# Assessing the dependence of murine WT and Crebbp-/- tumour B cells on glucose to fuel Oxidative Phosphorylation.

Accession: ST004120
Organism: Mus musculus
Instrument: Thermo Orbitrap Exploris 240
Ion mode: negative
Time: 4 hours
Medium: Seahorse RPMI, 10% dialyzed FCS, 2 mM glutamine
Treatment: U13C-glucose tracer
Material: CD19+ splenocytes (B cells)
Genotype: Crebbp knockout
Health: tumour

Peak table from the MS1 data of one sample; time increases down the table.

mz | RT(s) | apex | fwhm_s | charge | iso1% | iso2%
130.957 | 380 | 1.8e5 | 10 | - | - | -
188.093 | 380 | 1.2e5 | 16 | - | - | -
308.010 | 380 | 9.8e4 | 16 | - | - | -
257.925 | 380 | 8.8e4 | 13 | - | - | -
303.086 | 380 | 6.0e4 | 15 | - | - | -
246.049 | 380 | 5.8e4 | 10 | - | - | -
786.148 | 380 | 5.4e4 | 17 | - | - | -
633.018 | 380 | 5.3e4 | 13 | - | - | -
246.064 | 380 | 5.2e4 | 27 | - | - | -
196.062 | 380 | 4.3e4 | 158 | - | - | -
379.945 | 380 | 4.2e4 | 12 | - | - | -
332.923 | 380 | 3.7e4 | 11 | - | - | -
304.016 | 381 | 6.4e5 | 17 | 1 | 8 | 72
288.909 | 381 | 5.8e5 | 11 | - | - | -
258.921 | 381 | 3.3e5 | 16 | - | - | -
517.100 | 381 | 3.1e5 | 16 | - | - | -
459.142 | 381 | 2.7e5 | 17 | 1 | 19 | -
363.971 | 381 | 1.8e5 | 15 | - | - | -
275.935 | 381 | 1.1e5 | 18 | - | - | -
242.103 | 381 | 8.5e4 | 14 | - | - | -
233.924 | 381 | 8.0e4 | 9 | - | - | -
178.054 | 381 | 7.5e4 | 30 | - | - | -
204.051 | 381 | 7.3e4 | 19 | - | - | -
248.061 | 381 | 6.8e4 | 18 | - | - | -
392.883 | 381 | 6.2e4 | 16 | - | - | -
290.906 | 381 | 6.0e4 | 11 | - | - | -
347.138 | 381 | 5.7e4 | 13 | - | - | -
316.140 | 381 | 3.9e4 | 8 | - | - | -
329.923 | 382 | 4.7e5 | 15 | - | - | -
139.043 | 382 | 4.5e5 | 9 | - | - | -
366.104 | 382 | 2.5e5 | 8 | 1 | 17 | -
575.059 | 382 | 1.6e5 | 14 | - | - | -
239.004 | 382 | 1.4e5 | 8 | - | - | -
243.017 | 382 | 8.6e4 | 9 | - | - | -
364.889 | 382 | 7.8e4 | 15 | - | - | -
316.902 | 382 | 6.9e4 | 12 | - | - | -
356.915 | 382 | 6.6e4 | 14 | - | - | -
218.042 | 382 | 6.1e4 | 11 | - | - | -
259.921 | 382 | 5.0e4 | 25 | - | - | -
190.036 | 382 | 4.9e4 | 15 | - | - | -
108.902 | 382 | 4.4e4 | 26 | - | - | -
316.981 | 382 | 3.8e4 | 6 | - | - | -
389.889 | 382 | 3.8e4 | 8 | - | - | -
391.885 | 382 | 3.7e4 | 10 | - | - | -
311.912 | 383 | 4.0e5 | 13 | - | - | -
336.898 | 383 | 2.6e5 | 13 | 1 | 24 | 20
205.075 | 383 | 1.7e5 | 16 | - | - | -
132.946 | 383 | 1.3e5 | 22 | - | - | -
406.902 | 383 | 1.2e5 | 13 | - | - | -
335.902 | 383 | 7.8e4 | 12 | - | - | -
302.018 | 383 | 7.5e4 | 7 | - | - | -
78.959 | 383 | 7.5e4 | 15 | - | - | -
402.081 | 383 | 6.6e4 | 7 | - | - | -
238.025 | 383 | 4.9e4 | 6 | - | - | -
220.050 | 383 | 4.5e4 | 11 | - | - | -
234.922 | 383 | 4.3e4 | 14 | - | - | -
289.050 | 383 | 4.1e4 | 6 | - | - | -
423.927 | 383 | 4.0e4 | 10 | - | - | -
221.053 | 384 | 4.1e5 | 12 | - | - | -
276.932 | 384 | 4.0e5 | 18 | - | - | -
215.033 | 384 | 2.1e5 | 13 | - | - | -
158.040 | 384 | 1.8e5 | 8 | - | - | -
449.113 | 384 | 1.8e5 | 10 | 1 | 19 | 41
250.050 | 384 | 1.6e5 | 27 | - | - | -
223.050 | 384 | 1.3e5 | 11 | - | - | -
216.043 | 384 | 1.1e5 | 8 | - | - | -
334.913 | 384 | 9.5e4 | 12 | - | - | -
380.905 | 384 | 7.1e4 | 10 | - | - | -
236.928 | 384 | 6.9e4 | 25 | - | - | -
198.061 | 384 | 6.7e4 | 18 | - | - | -
434.892 | 384 | 5.7e4 | 13 | - | - | -
321.987 | 384 | 5.7e4 | 14 | - | - | -
319.990 | 384 | 5.6e4 | 19 | - | - | -
278.928 | 384 | 4.6e4 | 16 | - | - | -
391.154 | 384 | 4.5e4 | 6 | - | - | -
252.067 | 384 | 4.2e4 | 9 | - | - | -
156.043 | 385 | 4.7e5 | 8 | - | - | -
174.947 | 385 | 1.2e5 | 14 | - | - | -
217.030 | 385 | 9.0e4 | 12 | - | - | -
218.043 | 385 | 8.1e4 | 7 | - | - | -
440.872 | 385 | 7.2e4 | 9 | - | - | -
247.057 | 385 | 7.2e4 | 12 | - | - | -
223.044 | 385 | 6.2e4 | 7 | - | - | -
260.017 | 385 | 4.5e4 | 5 | - | - | -
224.040 | 386 | 2.4e5 | 9 | - | - | -
165.058 | 386 | 7.0e4 | 19 | - | - | -
207.072 | 386 | 6.8e4 | 16 | - | - | -
246.049 | 386 | 6.2e4 | 27 | - | - | -
355.919 | 386 | 4.4e4 | 9 | - | - | -
233.935 | 386 | 4.3e4 | 23 | - | - | -
174.077 | 386 | 3.8e4 | 10 | - | - | -
192.020 | 386 | 3.7e4 | 4 | - | - | -
94.925 | 387 | 7.7e5 | 26 | - | - | -
134.943 | 387 | 5.3e4 | 22 | - | - | -
445.136 | 387 | 4.9e4 | 13 | - | - | -
130.889 | 388 | 7.7e4 | 19 | - | - | -
618.250 | 388 | 6.1e4 | 12 | - | - | -
465.121 | 388 | 5.7e4 | 13 | - | - | -
354.061 | 388 | 4.8e4 | 18 | - | - | -
467.118 | 388 | 4.6e4 | 12 | - | - | -
120.067 | 388 | 3.8e4 | 10 | - | - | -
391.026 | 389 | 8.6e4 | 7 | - | - | -
443.139 | 389 | 7.7e4 | 11 | - | - | -
234.048 | 389 | 4.3e4 | 7 | - | - | -
292.069 | 389 | 7.7e5 | 7 | 1 | 9 | 5
111.020 | 389 | 3.8e5 | 7 | - | - | -
346.891 | 389 | 8.9e4 | 18 | - | - | -
407.162 | 389 | 8.5e4 | 9 | - | - | -
243.062 | 389 | 8.1e4 | 6 | - | - | -
291.066 | 389 | 7.5e4 | 6 | - | - | -
253.942 | 389 | 7.4e4 | 22 | - | - | -
254.033 | 389 | 4.5e4 | 8 | - | - | -
146.082 | 390 | 2.8e5 | 11 | - | - | -
784.150 | 390 | 1.5e5 | 10 | 1 | 37 | -
234.931 | 390 | 1.3e5 | 24 | - | - | -
348.888 | 390 | 4.6e4 | 17 | - | - | -
197.068 | 391 | 1.0e5 | 27 | - | - | -
232.051 | 391 | 6.7e4 | 10 | - | - | -
222.098 | 391 | 6.4e4 | 10 | - | - | -
216.965 | 391 | 4.4e4 | 15 | - | - | -
194.095 | 392 | 4.2e4 | 11 | - | - | -
251.945 | 393 | 9.2e4 | 22 | - | - | -
695.998 | 393 | 8.6e4 | 10 | - | - | -
329.483 | 393 | 7.0e4 | 9 | - | - | -
355.984 | 393 | 4.3e4 | 11 | - | - | -
250.976 | 393 | 4.3e4 | 8 | - | - | -
694.001 | 394 | 8.4e4 | 7 | - | - | -
232.069 | 394 | 6.0e4 | 10 | - | - | -
125.946 | 394 | 5.8e4 | 12 | - | - | -
248.979 | 394 | 5.3e4 | 14 | - | - | -
515.992 | 394 | 4.9e4 | 8 | - | - | -
354.986 | 394 | 4.7e4 | 10 | - | - | -
136.892 | 395 | 3.6e5 | 4 | - | - | -
254.939 | 395 | 1.6e5 | 22 | - | - | -
96.972 | 395 | 1.1e5 | 5 | - | - | -
838.007 | 395 | 9.6e4 | 10 | - | - | -
836.009 | 395 | 7.0e4 | 8 | 1 | 59 | -
838.672 | 395 | 5.7e4 | 7 | - | - | -
98.969 | 395 | 4.3e4 | 11 | - | - | -
222.080 | 395 | 3.8e4 | 23 | - | - | -
106.041 | 396 | 3.7e5 | 8 | - | - | -
127.015 | 396 | 1.1e5 | 22 | - | - | -
96.968 | 396 | 1.1e5 | 23 | - | - | -
72.993 | 396 | 9.2e4 | 20 | - | - | -
83.025 | 396 | 8.9e4 | 12 | - | - | -
230.072 | 396 | 7.9e4 | 10 | - | - | -
837.340 | 396 | 7.3e4 | 7 | - | - | -
840.003 | 396 | 6.2e4 | 7 | - | - | -
785.004 | 396 | 6.0e4 | 9 | - | - | -
697.330 | 396 | 5.8e4 | 9 | - | - | -
464.986 | 396 | 4.9e4 | 8 | - | - | -
123.048 | 396 | 4.5e4 | 24 | - | - | -
517.990 | 396 | 3.9e4 | 7 | - | - | -
786.334 | 396 | 3.7e4 | 6 | - | - | -
90.019 | 397 | 1.5e5 | 25 | - | - | -
694.667 | 397 | 1.1e5 | 8 | - | - | -
105.019 | 397 | 1.0e5 | 15 | - | - | -
695.333 | 397 | 9.3e4 | 10 | - | - | -
836.675 | 397 | 7.4e4 | 6 | - | - | -
108.029 | 397 | 6.6e4 | 13 | - | - | -
693.336 | 397 | 6.3e4 | 7 | - | - | -
462.989 | 397 | 6.0e4 | 7 | - | - | -
328.484 | 397 | 5.6e4 | 11 | - | - | -
123.949 | 397 | 5.5e4 | 15 | - | - | -
641.665 | 397 | 5.3e4 | 5 | - | - | -
500.322 | 397 | 4.9e4 | 9 | - | - | -
330.481 | 397 | 4.7e4 | 12 | - | - | -
802.671 | 397 | 4.4e4 | 8 | - | - | -
783.672 | 397 | 4.1e4 | 6 | - | - | -
498.990 | 397 | 4.0e4 | 9 | - | - | -
409.986 | 397 | 4.0e4 | 10 | - | - | -
135.895 | 398 | 5.6e5 | 5 | - | - | -
72.943 | 398 | 4.0e5 | 11 | - | - | -
70.946 | 398 | 3.8e5 | 12 | - | - | -
252.942 | 398 | 3.6e5 | 22 | - | - | -
140.976 | 398 | 3.3e5 | 15 | - | - | -
112.999 | 398 | 3.2e5 | 18 | - | - | -
194.906 | 398 | 3.2e5 | 6 | - | - | -
142.973 | 398 | 3.1e5 | 15 | - | - | -
213.077 | 398 | 1.9e5 | 19 | - | - | -
164.840 | 398 | 1.9e5 | 5 | - | - | -
193.979 | 398 | 1.9e5 | 15 | - | - | -
119.035 | 398 | 1.8e5 | 23 | - | - | -
87.973 | 398 | 1.6e5 | 15 | - | - | -
133.052 | 398 | 1.4e5 | 13 | - | - | -
89.970 | 398 | 1.3e5 | 15 | - | - | -
144.970 | 398 | 1.1e5 | 13 | - | - | -
74.940 | 398 | 8.7e4 | 10 | - | - | -
696.664 | 398 | 7.5e4 | 8 | - | - | -
165.021 | 398 | 6.7e4 | 14 | - | - | -
301.983 | 398 | 5.8e4 | 13 | - | - | -
100.971 | 398 | 4.7e4 | 21 | - | - | -
286.880 | 398 | 4.6e4 | 11 | - | - | -
303.980 | 398 | 4.5e4 | 11 | - | - | -
327.486 | 398 | 4.2e4 | 8 | - | - | -
659.057 | 398 | 4.1e4 | 12 | - | - | -
288.877 | 398 | 3.9e4 | 14 | - | - | -
802.005 | 398 | 3.7e4 | 8 | - | - | -
198.954 | 399 | 4.8e5 | 22 | - | - | -
102.020 | 399 | 1.8e5 | 18 | - | - | -
